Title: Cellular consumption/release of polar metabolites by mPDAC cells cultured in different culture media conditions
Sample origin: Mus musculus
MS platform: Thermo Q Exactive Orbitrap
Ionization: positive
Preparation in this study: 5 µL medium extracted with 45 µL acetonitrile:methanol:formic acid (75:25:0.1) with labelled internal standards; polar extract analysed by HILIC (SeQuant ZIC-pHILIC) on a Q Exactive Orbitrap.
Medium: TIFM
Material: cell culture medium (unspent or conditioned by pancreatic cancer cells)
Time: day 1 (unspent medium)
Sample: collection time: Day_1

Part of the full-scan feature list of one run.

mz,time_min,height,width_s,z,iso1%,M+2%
117.104,0.22,3.9e4,16,-,-,-
159.501,0.59,3.7e4,15,-,-,-
133.064,0.69,4.1e4,17,-,-,-
185.202,0.75,4.8e4,51,-,-,-
424.002,1.10,3.9e4,17,-,-,-
104.075,1.12,3.8e4,39,-,-,-
133.064,1.16,4.5e4,11,-,-,-
146.981,1.24,2.6e5,102,-,-,-
239.150,1.24,5.5e4,46,-,-,-
179.126,1.26,1.2e5,85,-,-,-
439.383,1.28,4.1e4,21,-,-,-
250.892,1.32,3.8e4,54,-,-,-
211.145,1.40,3.7e4,50,-,-,-
234.918,1.42,7.1e4,100,-,-,-
171.186,1.44,9.3e4,49,-,-,-
74.097,1.54,6.6e5,85,-,-,-
144.983,1.54,6.4e5,103,-,-,-
194.085,1.76,9.4e5,7,1,11,-
157.170,1.76,3.1e5,34,-,-,-
676.612,1.76,2.1e5,4,-,-,-
665.462,1.78,4.1e5,6,-,-,-
354.337,1.78,3.5e5,102,-,-,-
72.814,1.80,4.8e5,6,-,-,-
644.646,1.80,4.8e5,15,-,-,-
865.327,1.80,4.7e5,7,-,-,-
72.701,1.80,4.5e5,14,-,-,-
553.786,1.80,4.3e5,9,-,-,-
610.185,1.80,3.8e5,9,-,-,-
846.684,1.80,3.8e5,14,-,-,-
848.699,1.80,3.5e5,5,-,-,-
554.178,1.80,2.8e5,5,-,-,-
808.586,1.82,9.1e5,18,1,77,-
621.311,1.82,8.5e5,14,1,51,-
615.576,1.82,7.9e5,21,-,-,-
674.684,1.82,7.4e5,16,-,-,-
792.629,1.82,7.3e5,7,1,44,-
82.514,1.82,5.9e5,5,-,-,-
676.700,1.82,5.7e5,14,-,-,-
830.687,1.82,5.5e5,6,-,-,-
388.343,1.82,5.4e5,19,-,-,-
